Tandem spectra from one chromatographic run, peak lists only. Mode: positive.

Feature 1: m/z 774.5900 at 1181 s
390.2309=15
385.2287=4
185.9697=13
184.9832=29
183.9727=100

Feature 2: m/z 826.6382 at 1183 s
656.7208=4
364.9090=4
332.1794=4
238.8949=4
186.9973=5
184.0728=100
133.0481=4
125.9830=3
103.0627=4

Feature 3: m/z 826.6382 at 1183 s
808.6552=32
794.5870=34
768.7292=69
767.5858=100
766.6569=16
629.6062=28
520.3979=27
464.3593=30
462.3731=14
184.0558=56

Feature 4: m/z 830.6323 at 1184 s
771.5538=21
731.4897=5
647.5585=70
647.4279=12
646.5518=9
625.5160=5
445.2674=5
185.0767=12
184.0728=100
146.9813=17

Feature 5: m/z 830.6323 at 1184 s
794.6441=5
790.6366=6
772.6364=11
771.6087=100
770.7245=9
647.5576=12
504.3647=5
184.0633=6

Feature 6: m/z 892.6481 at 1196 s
874.6700=6
834.5981=100
833.5602=14
832.5902=3
761.6552=7
611.5529=3
490.3737=7

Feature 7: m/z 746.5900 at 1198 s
703.5483=23
605.5770=4
185.0285=18
184.0644=100

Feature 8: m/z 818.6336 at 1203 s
760.6154=100
759.5464=28
758.6661=6
689.6111=3
184.0397=22

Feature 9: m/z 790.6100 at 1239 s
187.0806=10
186.0771=45
185.0764=43
184.0728=100
124.9994=4

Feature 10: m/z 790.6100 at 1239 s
186.9406=12
185.9803=46
184.9974=50
183.9890=100

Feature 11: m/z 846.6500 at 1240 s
809.5805=30
808.5609=100
788.6028=39
787.5791=15
183.9680=94

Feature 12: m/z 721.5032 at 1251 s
280.2986=7
186.0773=14
185.0765=20
184.0728=100

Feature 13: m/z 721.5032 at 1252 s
597.5826=13
596.7437=6
575.6052=6
481.4193=3
480.4145=3
281.2957=3
186.0483=7
185.1270=30
184.0059=100

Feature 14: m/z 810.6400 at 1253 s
792.7166=14
751.6180=28
750.6302=9
627.6832=5
184.9916=9
184.0455=100

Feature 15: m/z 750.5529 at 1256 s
732.5474=12
707.5845=8
626.5580=38
625.6539=50
392.3366=9
390.2834=45
364.2606=16
361.2865=7
185.0127=20
184.0375=100

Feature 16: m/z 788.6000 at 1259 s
504.2864=4
185.9785=9
185.0044=25
183.9912=100

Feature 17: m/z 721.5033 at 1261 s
186.0771=11
185.0763=22
184.0728=100

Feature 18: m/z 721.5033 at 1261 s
597.5377=5
186.0494=8
185.0091=21
184.0137=100

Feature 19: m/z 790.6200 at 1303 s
747.5166=14
186.0805=6
185.0148=23
184.0394=100

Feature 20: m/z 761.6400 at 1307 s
743.6481=5
742.6201=14
184.9707=18
184.0298=100

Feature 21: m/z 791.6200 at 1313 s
186.0772=23
185.0764=33
184.0729=100

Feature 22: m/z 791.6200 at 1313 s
762.0043=6
186.0043=25
184.9677=39
183.9822=100

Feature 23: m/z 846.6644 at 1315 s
787.5547=16
692.2205=3
663.5721=10
641.5864=10
529.8135=3
453.5042=3
415.0613=4
184.0727=100
146.9812=16
109.1008=4

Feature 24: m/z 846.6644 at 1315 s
816.7260=5
816.0829=5
788.6167=100
787.5894=81
663.6694=4
661.6107=46
183.9534=5

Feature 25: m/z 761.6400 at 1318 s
743.6362=5
742.7057=11
185.0122=17
184.0146=100

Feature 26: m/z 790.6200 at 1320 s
760.5629=5
666.5857=12
406.3057=3
185.9472=10
184.9664=26
183.9840=100

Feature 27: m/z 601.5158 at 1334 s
601.5210=100
583.4929=18
545.4665=73
527.4788=62
509.4696=26
339.2397=25
319.2297=29
265.2029=20
263.1896=24
245.1551=12

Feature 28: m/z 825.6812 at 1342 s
807.6966=16
766.5569=12
765.5727=6
184.9768=5
183.9878=100

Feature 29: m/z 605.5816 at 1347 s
588.5902=100
570.6438=77
569.7107=5
346.4057=60
300.3277=4
299.3120=70

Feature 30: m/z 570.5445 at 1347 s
496.5895=10
328.3995=17
299.3188=45
272.3382=100
225.2207=50
207.1902=4
149.1265=7
137.0764=5
135.0756=10
123.0938=6

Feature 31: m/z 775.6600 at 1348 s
757.6964=22
186.0092=11
185.0273=30
184.0576=100

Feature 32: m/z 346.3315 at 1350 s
272.2504=100
271.2632=18
254.2552=54
253.2783=10
149.0580=11
135.0157=20
121.0127=18
111.1271=7
97.0689=8
95.0147=7

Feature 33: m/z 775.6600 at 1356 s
757.6868=11
185.9798=5
185.0059=21
184.0135=100

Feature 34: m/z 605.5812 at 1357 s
588.5595=100
587.6569=77
586.7568=18
575.6613=13
570.5393=68
545.3139=13
346.2950=62
299.2143=63
265.2104=46
264.2172=37

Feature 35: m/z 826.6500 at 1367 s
826.6542=14
797.3795=4
796.5115=7
767.5819=9
185.9746=5
184.9649=18
183.9738=100

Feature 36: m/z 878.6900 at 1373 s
591.5227=3
186.0207=5
185.0264=20
184.0153=100

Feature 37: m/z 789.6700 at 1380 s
771.6731=21
185.9860=10
184.9742=28
184.0059=100

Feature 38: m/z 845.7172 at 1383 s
789.3363=11
733.2711=3
268.1315=3
186.0768=5
185.0767=8
184.0728=100
104.1068=5

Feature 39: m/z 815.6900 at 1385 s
797.7502=26
186.0255=10
185.0198=27
184.0164=100

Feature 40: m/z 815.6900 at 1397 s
797.7230=19
185.9700=6
184.9696=18
183.9759=100

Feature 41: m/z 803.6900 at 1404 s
785.6736=27
185.9880=9
185.0022=28
184.0125=100

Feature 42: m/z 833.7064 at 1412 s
824.4396=11
815.7650=14
804.4149=28
774.6946=7
618.8345=6
449.4307=22
448.4002=21
386.3630=5
385.2941=4
184.0410=100

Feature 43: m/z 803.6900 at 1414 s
785.8015=20
186.0572=9
185.0222=25
184.0323=100

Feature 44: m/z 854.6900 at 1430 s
795.6771=17
794.7303=6
184.9163=6
184.0229=100

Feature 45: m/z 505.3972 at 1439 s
497.5108=47
496.8442=100
488.3410=45
487.2876=86
469.1710=13
447.3698=14
445.4429=15
407.4093=13
364.3445=39
253.1169=13

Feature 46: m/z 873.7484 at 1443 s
681.5869=6
657.0796=6
635.3887=7
448.9909=6
295.1365=6
186.0787=8
185.0768=8
184.9959=5
184.0727=100
131.9470=6

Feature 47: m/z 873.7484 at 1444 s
856.9550=27
856.0166=70
843.8568=28
838.7962=31
815.6355=68
814.5129=32
690.2934=100
635.4244=64
599.4401=24
184.0296=25

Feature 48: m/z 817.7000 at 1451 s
817.6911=10
799.7661=23
185.9916=9
185.0029=28
184.0017=100

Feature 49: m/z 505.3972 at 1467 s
497.1337=100
496.3638=18
488.3519=51
487.4932=72
475.0535=10
459.4670=9
447.3524=18
445.3121=22
417.2718=9
392.7050=9

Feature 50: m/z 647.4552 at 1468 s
647.4570=100
592.3982=1
591.3951=3
442.2939=2
441.2912=12
403.2389=1
385.2285=1
347.1766=4
189.1637=1
147.1166=1

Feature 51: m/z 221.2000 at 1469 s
204.1228=25
203.0405=100
193.2391=18
179.1236=27
175.1765=13
164.9800=19
164.1930=22
163.1309=16
161.0542=33
123.0312=11

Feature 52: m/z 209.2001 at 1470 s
192.2448=12
191.0363=100
182.1514=64
167.1656=40
166.1565=16
153.0400=18
152.0598=23
149.0390=53
139.0844=16
100.1120=12

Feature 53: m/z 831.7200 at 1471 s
813.7943=19
186.0200=6
185.0083=22
184.0278=100

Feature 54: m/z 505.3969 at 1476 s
496.9713=100
488.3383=40
487.4303=80
469.3618=8
447.3213=16
445.3565=46
444.6963=9
434.4044=8
252.9773=14
239.1082=9

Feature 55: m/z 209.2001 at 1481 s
192.2288=16
191.1122=100
182.1967=68
181.2315=9
167.0797=45
163.0908=14
153.0976=17
152.1304=45
149.0116=56
139.0371=29

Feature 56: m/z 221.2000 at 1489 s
203.9898=10
203.0836=100
193.1622=15
178.9886=13
177.1219=10
175.1768=25
165.1380=10
162.0336=20
160.9727=39
113.0360=11

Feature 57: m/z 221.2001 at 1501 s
204.0836=19
203.1397=100
193.1098=25
180.0511=22
179.1084=34
175.1441=38
165.0874=32
161.9825=57
160.9273=49
133.0761=20

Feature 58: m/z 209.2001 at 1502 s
192.1780=16
191.0797=100
182.2136=73
167.0894=40
153.0854=19
152.1533=25
149.0185=59
139.0774=30
124.0720=11
100.0859=11

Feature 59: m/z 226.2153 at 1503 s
209.1166=8
208.2014=23
184.1884=6
168.1772=9
167.1130=93
166.0333=100
150.0853=15
141.0811=28
123.0843=9
86.0759=57

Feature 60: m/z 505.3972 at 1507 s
497.5194=59
496.8671=70
488.4499=43
487.4715=100
486.7887=12
469.5586=21
447.2741=21
445.4239=30
337.3132=14
253.1400=12

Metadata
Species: Homo sapiens
Instrument: LTQ Velos ETD
Study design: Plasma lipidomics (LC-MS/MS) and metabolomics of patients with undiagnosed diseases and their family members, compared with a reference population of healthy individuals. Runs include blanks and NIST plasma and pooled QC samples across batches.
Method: LC-MS/MS lipidomics, positive mode
Material: blood plasma
Clinical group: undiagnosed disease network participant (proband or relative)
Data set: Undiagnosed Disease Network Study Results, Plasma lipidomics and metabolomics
